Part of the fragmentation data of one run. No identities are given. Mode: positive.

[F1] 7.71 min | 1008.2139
622.0284 | 100.0
623.0303 | 32.4
409.1711 | 14.8
387.1978 | 7.0
624.0317 | 6.2
167.0334 | 5.0
313.0033 | 4.6
372.9879 | 4.6
331.1319 | 4.5
795.5755 | 4.4
447.9502 | 4.3
175.0157 | 4.1
317.0759 | 4.1
181.0619 | 3.9
332.1400 | 3.9
626.5591 | 3.9
627.7592 | 3.8
407.3491 | 3.5
730.1235 | 3.5
828.4706 | 3.5
618.2750 | 3.4
651.3514 | 3.4
940.6248 | 3.4
422.2101 | 3.3
869.7962 | 3.3
236.9957 | 3.2
370.8788 | 3.2
562.0891 | 3.2
689.6950 | 3.2
301.9444 | 3.1
428.1879 | 3.1
1000.4492 | 3.1
1004.4972 | 3.1
147.0450 | 3.1
517.2612 | 3.1
792.8522 | 3.1

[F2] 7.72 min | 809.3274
423.1368 | 100.0
425.1498 | 54.4
409.1615 | 25.1
424.1468 | 20.2
644.0090 | 17.0
644.0427 | 14.0
317.2353 | 13.5
334.1820 | 13.5
672.8802 | 13.3
403.1304 | 12.3
203.9325 | 11.6
166.1685 | 11.4
302.1151 | 10.7
396.8553 | 10.7
491.1301 | 10.7
476.4158 | 10.2
708.6216 | 10.2
196.9375 | 10.0
230.9556 | 10.0
167.0334 | 9.8
190.0508 | 9.8
426.1479 | 9.8
557.1878 | 9.5
716.0381 | 9.5
211.1420 | 9.3
228.1398 | 9.3
282.8659 | 9.3
424.2923 | 9.3
444.1445 | 9.3
407.2729 | 9.1
437.1295 | 9.1
456.1897 | 9.1
248.9804 | 8.8
431.2545 | 8.4
315.9546 | 8.1
636.4173 | 8.1

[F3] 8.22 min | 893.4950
893.5027 | 100.0
560.2003 | 14.2
228.1389 | 11.7
117.0972 | 11.1
337.0195 | 10.9
93.0475 | 10.7
488.2013 | 10.3
159.9985 | 10.1
251.0428 | 10.1
865.5148 | 9.9
617.8152 | 9.1
352.0396 | 8.4
185.0406 | 8.0
875.5230 | 8.0
887.1753 | 8.0
504.9000 | 7.8
667.3726 | 7.8
248.9239 | 7.6
313.1581 | 7.6
167.0411 | 7.4
267.1198 | 7.4
712.0555 | 7.4
891.1774 | 7.4
633.1559 | 7.2
869.8607 | 7.2
400.8142 | 7.0
443.0191 | 7.0
580.8158 | 7.0
626.6785 | 7.0
662.2632 | 7.0
219.1415 | 6.8
364.1966 | 6.8
549.9366 | 6.8
327.1029 | 6.6
338.2032 | 6.6
469.8203 | 6.6

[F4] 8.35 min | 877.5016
877.5024 | 100.0
104.1045 | 10.1
505.9057 | 5.8
846.0467 | 5.2
177.1053 | 4.9
873.3710 | 4.8
107.9659 | 4.2
228.1478 | 4.1
283.1000 | 4.0
405.0368 | 3.8
449.0323 | 3.7
596.3191 | 3.6
408.0075 | 3.5
525.7749 | 3.5
622.0678 | 3.3
718.2394 | 3.3
427.1393 | 3.2
532.3240 | 3.2
573.9312 | 3.2
872.1492 | 3.2
203.0504 | 3.1
342.2154 | 3.1
496.6861 | 3.1
831.3516 | 3.1
327.1712 | 3.0
422.1855 | 3.0
513.1362 | 3.0
785.8803 | 3.0
165.0911 | 2.9
483.2464 | 2.9
583.4255 | 2.9
867.7858 | 2.9
257.1120 | 2.8
343.2240 | 2.8
530.9440 | 2.8
642.4305 | 2.8

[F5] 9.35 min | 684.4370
684.4365 | 100.0
622.0333 | 92.3
194.1265 | 21.9
402.7391 | 18.6
156.9472 | 17.2
380.9286 | 16.1
233.1029 | 15.7
404.1529 | 15.3
540.0009 | 15.0
336.9136 | 14.2
642.3398 | 14.2
175.0315 | 13.9
339.9423 | 13.1
371.0626 | 13.1
680.9968 | 13.1
133.0601 | 12.8
262.2707 | 12.8
511.8622 | 12.8
244.9930 | 12.4
290.9487 | 12.4
304.9716 | 12.4
622.1372 | 12.4
579.6806 | 12.0
164.9328 | 11.7
199.0947 | 11.7
210.9716 | 11.7
355.8964 | 11.7
427.2544 | 11.7
548.9438 | 11.7
568.7649 | 11.7
624.0233 | 11.7
243.1045 | 11.3
273.8792 | 11.3
413.9691 | 11.3
677.8665 | 11.3
680.9034 | 11.3

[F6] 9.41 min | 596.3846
596.3826 | 100.0
169.9498 | 15.5
509.2624 | 14.1
565.6113 | 13.9
98.0618 | 12.5
400.9814 | 11.8
126.0628 | 9.9
214.1197 | 9.9
284.1515 | 9.9
486.5201 | 9.9
535.0295 | 9.9
494.4818 | 9.5
538.2169 | 9.5
163.1501 | 9.2
581.9329 | 9.2
368.8292 | 9.0
156.0816 | 8.3
371.1699 | 8.3
127.0313 | 8.1
377.9503 | 8.1
475.9819 | 7.9
286.0383 | 7.6
392.0179 | 7.6
230.1223 | 7.4
407.9031 | 7.4
229.0016 | 7.2
407.8670 | 7.2
374.9373 | 6.9
510.2726 | 6.9

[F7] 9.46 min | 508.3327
508.3329 | 100.0
127.0379 | 14.0
381.1908 | 11.9
105.0675 | 11.0
185.0785 | 7.6
183.0994 | 6.2
215.0910 | 6.1
225.2202 | 5.6
103.0542 | 5.1
114.0576 | 5.1
155.0658 | 5.1
363.2032 | 4.9
136.0470 | 4.8
205.0329 | 4.8
246.1117 | 4.7
171.0551 | 4.6
381.2354 | 4.6
276.0290 | 4.3
336.1624 | 4.3
156.0665 | 4.1
164.9226 | 4.1
245.0679 | 4.1
259.1214 | 4.1
325.3362 | 4.1
371.1547 | 4.1
262.8927 | 3.9
313.8587 | 3.9
339.0632 | 3.9
342.0868 | 3.9
424.0753 | 3.9
195.1058 | 3.7
199.0935 | 3.7
425.8953 | 3.7
505.2532 | 3.7
98.0303 | 3.6
172.0664 | 3.6

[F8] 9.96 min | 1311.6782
552.4969 | 100.0
553.5004 | 44.1
1149.6362 | 28.3
261.0355 | 22.1
598.1384 | 19.4
1311.6833 | 18.6
162.0761 | 17.5
1150.6349 | 12.2
760.1940 | 11.7
298.2667 | 8.6
262.0431 | 8.3
554.5109 | 8.0
599.1404 | 8.0
680.2552 | 6.2
534.4893 | 6.0
833.6409 | 6.0
812.5405 | 5.9
324.1283 | 5.8
714.5487 | 5.8
553.5903 | 5.6
815.1555 | 5.4
98.9202 | 5.2
155.0475 | 5.0
762.2157 | 5.0
146.0581 | 4.7
185.0488 | 4.7
472.8205 | 4.7
1153.6277 | 4.7
1155.7086 | 4.7
820.5518 | 4.6
177.0180 | 4.5
1149.5100 | 4.4
1152.6509 | 4.4
812.1495 | 4.3
1150.8942 | 4.3
99.0587 | 4.2

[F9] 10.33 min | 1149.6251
552.4981 | 100.0
553.4990 | 35.9
261.0357 | 20.3
1149.6266 | 20.1
162.0758 | 19.0
598.1357 | 16.8
554.5052 | 16.2
298.2723 | 4.2
272.2577 | 4.1
599.1379 | 3.9
598.1993 | 3.7
123.1198 | 3.5
553.0181 | 3.4
109.0345 | 3.1
262.2445 | 2.8
553.1630 | 2.7
551.4995 | 2.6
553.5927 | 2.6
557.7197 | 2.5
263.2665 | 2.5
437.0623 | 2.5
776.0725 | 2.5
132.9890 | 2.4
160.1015 | 2.4
341.2485 | 2.4
620.1250 | 2.4
970.5524 | 2.4
144.0631 | 2.3
263.2369 | 2.3
279.9605 | 2.3
145.0433 | 2.3
600.1411 | 2.3
771.3492 | 2.3
988.5652 | 2.3
388.0436 | 2.2
534.4827 | 2.1

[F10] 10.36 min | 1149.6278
552.4976 | 100.0
553.4986 | 43.4
1149.6210 | 18.2
261.0383 | 18.1
598.1354 | 15.0
162.0758 | 14.1
298.2735 | 7.3
554.5031 | 7.1
534.4850 | 4.3
599.1409 | 3.2
437.0695 | 3.0
280.2663 | 2.4
262.0435 | 2.4

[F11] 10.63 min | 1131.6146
534.4865 | 100.0
516.4777 | 51.2
1131.6179 | 37.3
535.4894 | 35.3
261.0338 | 30.3
598.1369 | 27.4
262.2538 | 26.8
517.4799 | 20.7
162.0772 | 18.8
952.5463 | 14.7
144.0824 | 11.2
155.0500 | 10.1
518.4757 | 9.0
776.5221 | 8.7
599.1367 | 8.5
91.0552 | 8.2
263.2543 | 8.2
296.2537 | 8.2
292.2548 | 8.0
219.2153 | 7.7
954.5128 | 7.3
317.9371 | 7.1
536.4950 | 7.0
777.5339 | 7.0
949.9726 | 6.6
106.9622 | 6.4
228.1210 | 6.3
437.0551 | 6.3
904.5656 | 6.3
280.2570 | 6.1
365.1055 | 6.1
375.8467 | 6.0
498.4619 | 6.0
145.0507 | 5.8
245.2307 | 5.8
516.3756 | 5.8

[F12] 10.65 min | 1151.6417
554.5134 | 100.0
555.5178 | 28.5
261.0367 | 23.3
1151.6471 | 16.9
162.0735 | 11.1
556.5188 | 10.6
598.1321 | 9.8
282.2775 | 9.4
536.5052 | 6.5
599.1448 | 6.4
300.2871 | 5.3
164.0862 | 4.7
814.5316 | 4.4
203.0704 | 3.8
437.0580 | 3.8
554.6054 | 3.8
314.3170 | 3.5
145.0531 | 3.5
973.6017 | 3.4
175.0448 | 3.3
636.7689 | 3.2
972.5461 | 3.2
263.1765 | 3.1
296.2501 | 3.1
330.1959 | 3.1
553.9216 | 3.1
562.3771 | 3.1
338.1037 | 3.0
1045.8516 | 3.0
849.5558 | 2.9
558.6535 | 2.9
135.1163 | 2.8
599.3046 | 2.8
163.0848 | 2.7
301.2896 | 2.7
121.0986 | 2.7

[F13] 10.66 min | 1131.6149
534.4850 | 100.0
516.4785 | 71.5
535.4908 | 41.3
262.2528 | 40.9
261.0393 | 27.7
162.0765 | 27.3
517.4802 | 20.8
598.1429 | 20.4
536.5019 | 15.7
952.5256 | 14.3
1131.6198 | 14.1
98.0619 | 13.9
776.5084 | 12.8
535.6280 | 11.4
739.6591 | 11.0
263.2592 | 10.6
777.5201 | 10.2
696.5740 | 10.0
599.1422 | 9.8
278.2767 | 9.4
246.2272 | 9.2
350.3110 | 9.0
600.1516 | 9.0
518.4824 | 8.8
145.0746 | 8.6
245.0617 | 8.6
641.5594 | 8.6
872.0794 | 8.6
743.7366 | 8.1
127.0404 | 7.9
203.0420 | 7.9
339.1366 | 7.9
954.5189 | 7.9
315.9493 | 7.7
437.0640 | 7.7
618.7105 | 7.7

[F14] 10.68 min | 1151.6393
554.5124 | 100.0
555.5215 | 35.8
162.0733 | 29.5
598.1398 | 21.2
1151.6428 | 19.8
261.0360 | 18.7
556.5139 | 18.0
282.2784 | 15.4
620.1136 | 15.1
264.2970 | 10.0
283.2809 | 10.0
459.0598 | 9.9
300.3044 | 9.6
599.1267 | 9.6
300.2808 | 8.1
552.5269 | 8.1
219.0769 | 7.9
538.4847 | 7.8
536.5148 | 7.2
634.5229 | 7.2
1121.2728 | 7.2
245.1021 | 7.0
518.4968 | 6.8
552.4890 | 6.7
419.3023 | 6.2
518.1708 | 6.2
554.7154 | 6.2
602.4482 | 6.2
519.4888 | 6.1
854.8842 | 5.8
892.7100 | 5.8
573.5157 | 5.6
314.8247 | 5.5
910.5434 | 5.5
266.2563 | 5.3
552.9065 | 5.3

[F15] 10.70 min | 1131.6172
534.4875 | 100.0
516.4757 | 70.2
535.4896 | 44.8
261.0366 | 36.3
262.2521 | 34.3
598.1356 | 33.7
162.0752 | 29.6
1131.6188 | 26.4
517.4791 | 18.4
952.5354 | 15.8
536.4912 | 9.7
776.5108 | 7.9
599.1392 | 7.9
263.2571 | 7.3
437.0693 | 5.7
953.5366 | 5.2
777.5028 | 4.8
338.1040 | 4.8
163.0771 | 4.6
245.2271 | 4.1
296.2592 | 3.6
262.0393 | 3.4
292.2638 | 2.7
162.1131 | 2.6
274.2532 | 2.6
600.1495 | 2.3
518.4825 | 2.3
272.2612 | 2.2
486.4654 | 2.2
778.5158 | 2.1

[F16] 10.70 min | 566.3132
262.2527 | 100.0
263.2568 | 30.5
516.4756 | 27.2
162.0750 | 26.1
517.4824 | 16.7
144.0651 | 15.4
261.0361 | 11.7
245.2250 | 9.6
534.4910 | 8.6
296.2581 | 7.9
272.2579 | 7.8
350.3053 | 7.4
498.4640 | 7.3
97.1033 | 5.6
109.0276 | 5.2
535.4992 | 5.2
95.0731 | 5.2
518.4792 | 5.1
94.0647 | 4.9
122.0973 | 3.8
264.2553 | 3.8
127.0403 | 3.6
133.1027 | 3.5
136.1111 | 3.5
99.0389 | 3.4
96.0442 | 3.3
149.1380 | 3.3
85.0342 | 3.2
219.2111 | 3.0
205.2144 | 2.9
487.4794 | 2.9
84.8949 | 2.9
163.0582 | 2.8
297.2640 | 2.8
97.0334 | 2.7
95.0491 | 2.7

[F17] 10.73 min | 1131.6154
534.4875 | 100.0
516.4766 | 65.7
261.0353 | 49.3
535.4894 | 43.0
262.2524 | 35.0
598.1370 | 28.3
1131.6194 | 26.0
162.0752 | 26.0
517.4792 | 22.7
952.5425 | 11.2
536.4979 | 10.9
263.2585 | 7.9
953.5388 | 7.6
776.5082 | 7.4
262.0399 | 7.3
599.1423 | 6.4
777.5026 | 5.2
272.2578 | 4.8
163.0795 | 4.6
338.1065 | 4.5
350.3050 | 4.4
954.5566 | 4.3
245.2267 | 4.3
127.0376 | 3.1
518.4869 | 3.1
274.2499 | 2.9
263.0382 | 2.5
498.4598 | 2.4
437.0687 | 2.2
970.5678 | 2.2
296.2605 | 2.2
519.4907 | 2.2
499.4703 | 2.2
535.6573 | 2.2
516.5582 | 2.1

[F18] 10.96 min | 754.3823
118.0851 | 100.0
637.3008 | 67.0
581.2386 | 45.8
582.2480 | 22.5
638.3123 | 18.5
583.2473 | 17.0
525.1721 | 14.8
116.0688 | 14.7
659.2887 | 14.1
119.0894 | 13.5
639.3156 | 7.3
394.0855 | 6.7
124.0371 | 6.6
434.6842 | 6.6
117.0585 | 6.5
393.0848 | 6.1
526.1789 | 5.4
120.0700 | 5.1
118.1409 | 4.8
115.0514 | 4.7
640.3138 | 4.7
737.2281 | 4.7
501.4655 | 4.6
597.9564 | 4.4
147.1173 | 4.3
636.2916 | 4.3
283.1066 | 4.2
326.9554 | 4.2
337.0272 | 4.2
596.0956 | 4.2
582.3549 | 4.1
679.1300 | 4.0
239.0478 | 3.6
295.1149 | 3.6
338.0166 | 3.6
331.1682 | 3.5

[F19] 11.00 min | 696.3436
659.2856 | 100.0
581.2371 | 51.6
637.3071 | 23.4
525.1835 | 20.7
582.2447 | 18.4
147.1126 | 14.1
527.1942 | 12.2
526.1784 | 12.1
600.2980 | 11.2
525.3195 | 10.9
638.3055 | 10.5
115.0899 | 9.5
356.1068 | 8.8
506.8994 | 8.1
566.2549 | 8.1
660.2841 | 8.1
181.0513 | 7.8
329.9719 | 7.8
637.3912 | 7.4
166.9872 | 7.2
188.9287 | 7.1
581.0894 | 6.9
693.6278 | 6.9
597.2619 | 6.5
693.4026 | 6.5
135.1279 | 6.4
393.1606 | 6.4
583.2463 | 6.4
694.5897 | 6.4
329.8058 | 6.2
660.9832 | 6.2
391.3177 | 6.0
408.7110 | 6.0
540.0779 | 6.0
176.0591 | 5.9
393.0797 | 5.9

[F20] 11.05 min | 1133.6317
536.5055 | 100.0
537.5031 | 67.7
518.4922 | 54.5
598.1387 | 53.9
261.0369 | 50.1
264.2692 | 38.7
162.0746 | 33.8
1133.6260 | 26.1
519.4991 | 25.5
954.5651 | 18.1
538.5132 | 10.7
955.5532 | 10.4
599.1366 | 10.1
534.4852 | 9.3
437.0652 | 8.7
600.1473 | 8.4
438.0666 | 8.1
247.2421 | 7.5
520.5069 | 7.5
284.2521 | 6.3
162.1055 | 5.8
538.0128 | 5.8
954.7520 | 5.6
265.2696 | 5.4
500.4621 | 5.4
515.1696 | 5.4
501.4924 | 5.3
163.0790 | 5.1
221.0412 | 5.1
338.1090 | 5.1
135.1232 | 5.0
145.0458 | 4.9
337.1218 | 4.9
536.7704 | 4.9
887.1398 | 4.9
935.8134 | 4.9

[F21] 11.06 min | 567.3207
264.2679 | 100.0
518.4899 | 26.2
261.0382 | 14.6
265.2684 | 14.0
272.2605 | 13.6
162.0752 | 13.5
282.2802 | 11.3
296.2617 | 9.2
114.0597 | 8.0
519.4933 | 7.5
109.0263 | 6.7
223.2342 | 6.6
98.0612 | 6.5
310.3097 | 6.2
365.9594 | 6.2
144.0662 | 6.1
536.5108 | 6.1
520.5143 | 6.0
231.2246 | 5.9
263.2570 | 5.9
303.9412 | 5.7
315.7461 | 5.7
409.3018 | 5.7
126.0543 | 5.5
192.8736 | 5.4
266.1296 | 5.4
500.4890 | 5.4
537.5007 | 5.2
262.1452 | 5.1
278.2421 | 5.1
133.9332 | 5.0
428.9783 | 5.0
102.0474 | 4.9
154.9435 | 4.7
227.9557 | 4.7
266.2561 | 4.7

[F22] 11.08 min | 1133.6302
536.5021 | 100.0
537.5065 | 37.4
261.0376 | 36.6
598.1345 | 32.3
264.2694 | 32.0
518.4925 | 31.7
519.4965 | 27.8
1133.6340 | 27.7
162.0733 | 25.9
296.2572 | 9.6
778.5160 | 9.0
955.5656 | 8.2
954.5625 | 8.1
265.2747 | 6.9
779.5317 | 6.5
163.0718 | 6.1
272.2509 | 6.0
535.4390 | 5.7
538.5038 | 5.2
438.0768 | 5.1
262.2527 | 4.9
294.2820 | 4.9
599.1453 | 4.8
262.0471 | 4.6
303.9517 | 4.6
247.2415 | 4.5
97.0269 | 4.4
98.9875 | 4.4
780.5273 | 4.4
121.1007 | 4.2
520.5106 | 4.2
111.1187 | 4.1
972.5687 | 4.1
517.2883 | 4.1
427.0326 | 3.8
282.2874 | 3.7

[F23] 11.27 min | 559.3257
264.2680 | 100.0
191.0527 | 20.7
502.5010 | 17.5
265.2776 | 17.2
503.5098 | 15.6
280.2625 | 15.3
97.0269 | 15.1
154.9213 | 14.2
266.2724 | 14.2
141.0223 | 14.0
133.0625 | 13.7
287.0178 | 12.6
520.5135 | 12.4
439.8235 | 11.6
557.3758 | 11.3
179.0822 | 11.0
497.9634 | 11.0
405.3292 | 10.8
270.0821 | 10.5
166.9230 | 9.9
137.1322 | 9.7
520.4839 | 9.7
425.9979 | 9.4
261.0353 | 9.1
268.0046 | 9.1
282.2677 | 9.1
402.7154 | 9.1
162.0768 | 8.9
185.1029 | 8.3
256.2618 | 8.3
266.9120 | 8.3
368.0088 | 8.3
521.5314 | 8.3
291.8245 | 8.1

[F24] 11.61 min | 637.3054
637.3055 | 100.0
337.0161 | 28.2
393.0826 | 23.4
260.9913 | 13.1
394.0929 | 13.1
581.2404 | 11.8
144.0608 | 10.1
167.0153 | 10.1
293.0416 | 10.1
201.0465 | 9.7
261.9326 | 8.5
415.0176 | 8.5
607.3673 | 7.9
231.1217 | 7.7
147.1157 | 7.5
320.8898 | 7.3
390.8022 | 7.3
311.3345 | 7.2
516.9943 | 7.2
415.3214 | 7.0
165.9814 | 6.8
123.0537 | 6.6
228.0517 | 6.6
166.9151 | 6.4
189.1582 | 6.4
211.9662 | 6.4
255.0819 | 6.4
301.7785 | 6.4
368.3099 | 6.2
154.0907 | 6.0
320.8079 | 6.0
377.1002 | 6.0
251.0427 | 5.8
352.1104 | 5.8
582.2542 | 5.8
363.1761 | 5.0

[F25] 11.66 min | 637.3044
637.3061 | 100.0
449.1471 | 20.9
581.2427 | 13.9
450.1479 | 9.6
147.1139 | 7.2
582.2451 | 5.8
159.0787 | 3.8
583.2538 | 3.8
271.2027 | 3.7
369.1892 | 3.4
239.0443 | 3.3
351.1661 | 3.2
161.1247 | 2.6
181.0254 | 2.6
272.1085 | 2.5
449.3737 | 2.5
243.0797 | 2.4
185.0460 | 2.2
432.1592 | 2.2
272.2059 | 2.1
635.1318 | 1.9
393.0909 | 1.8
216.1407 | 1.8
323.1627 | 1.8
365.0926 | 1.8
197.0938 | 1.7
240.0480 | 1.7
632.6357 | 1.7
213.0677 | 1.6
269.1464 | 1.6
171.1157 | 1.6
212.0502 | 1.6
299.1394 | 1.6
186.9714 | 1.5
580.2744 | 1.5
258.0662 | 1.5

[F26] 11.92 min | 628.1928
355.0689 | 100.0
223.0643 | 67.2
299.0586 | 48.7
285.0090 | 46.5
225.0439 | 44.6
356.0691 | 39.6
281.0512 | 31.8
359.0294 | 29.0
266.9992 | 27.0
357.0697 | 23.2
282.0529 | 21.2
207.0324 | 20.9
286.0087 | 18.9
147.0662 | 17.6
371.0956 | 15.1
341.0197 | 13.9
373.0906 | 11.8
149.0487 | 11.6
300.0606 | 11.6
297.0897 | 10.9
227.0361 | 10.5
301.0661 | 10.1
267.9995 | 9.9
357.1591 | 9.9
446.1394 | 9.7
255.9021 | 9.5
221.0764 | 8.9
358.0983 | 8.8
274.9499 | 8.7
286.9997 | 8.7
343.0166 | 8.5
429.0868 | 8.5
361.0282 | 7.8
171.1106 | 7.7
226.0465 | 7.7
431.0901 | 7.5

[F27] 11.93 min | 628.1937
355.0692 | 100.0
357.0687 | 42.8
356.0712 | 40.9
223.0627 | 40.0
285.0079 | 39.7
299.0621 | 38.4
281.0526 | 34.3
266.9979 | 29.9
225.0428 | 24.6
371.1014 | 24.3
359.0271 | 22.5
300.0621 | 21.9
341.0150 | 14.6
224.0624 | 13.0
286.0091 | 12.8
282.0504 | 12.7
360.0289 | 12.5
301.0605 | 11.8
297.0867 | 10.4
361.0290 | 10.0
429.0867 | 9.7
207.0311 | 9.3
372.1006 | 9.3
147.0713 | 8.7
373.0992 | 8.7
149.0434 | 8.1
227.0400 | 7.9
268.9787 | 7.9
226.0442 | 7.8
268.0014 | 7.8
298.0850 | 6.6
342.0194 | 5.9
208.0707 | 5.7
339.0382 | 5.7
340.9663 | 5.7
358.0724 | 5.7

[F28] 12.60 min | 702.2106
355.0698 | 100.0
359.0270 | 47.6
299.0618 | 46.2
356.0703 | 46.2
223.0625 | 42.8
371.1006 | 33.2
341.0126 | 30.6
225.0401 | 27.4
357.0670 | 26.1
285.0089 | 26.0
297.0812 | 21.2
149.0434 | 17.0
281.0502 | 15.8
207.0323 | 15.5
430.0906 | 15.0
373.1011 | 14.9
269.0034 | 13.9
224.0620 | 13.6
95.0839 | 12.9
300.0652 | 12.6
372.0983 | 12.6
342.0177 | 12.3
266.9977 | 11.9
365.1017 | 11.9
429.0961 | 11.3
361.0271 | 10.6
343.0161 | 9.8
221.0786 | 8.5
431.0885 | 8.3
299.1314 | 8.0
209.0212 | 7.7
282.0479 | 7.7
354.3562 | 7.7
358.0639 | 7.5
175.1235 | 7.2
303.0162 | 7.2

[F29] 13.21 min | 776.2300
355.0669 | 100.0
299.0626 | 43.5
359.0291 | 39.0
356.0770 | 33.6
223.0622 | 27.0
285.0150 | 23.2
149.0463 | 22.9
282.0527 | 22.9
297.0836 | 22.7
300.0592 | 22.2
371.0962 | 22.2
281.0484 | 21.8
360.0305 | 21.3
225.0421 | 18.7
266.9916 | 16.8
329.1596 | 15.1
429.0879 | 13.7
357.0669 | 13.0
267.0141 | 12.8
342.0414 | 12.5
358.0717 | 12.5
286.0350 | 12.3
373.0858 | 12.3
446.1174 | 12.3
274.1064 | 12.1
138.1049 | 11.3
191.9993 | 11.3
431.0809 | 11.3
298.0838 | 11.1
372.0932 | 11.1
224.0632 | 10.9
303.2900 | 10.6
132.1009 | 10.4
268.0036 | 10.2
342.0092 | 10.2
147.0666 | 9.5

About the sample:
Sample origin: Solanum tuberosum
MS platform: maXis Impact
Flesh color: Purple
Strain: Purple Majesty
Material: potato tuber
Treatment: Steamed
Method: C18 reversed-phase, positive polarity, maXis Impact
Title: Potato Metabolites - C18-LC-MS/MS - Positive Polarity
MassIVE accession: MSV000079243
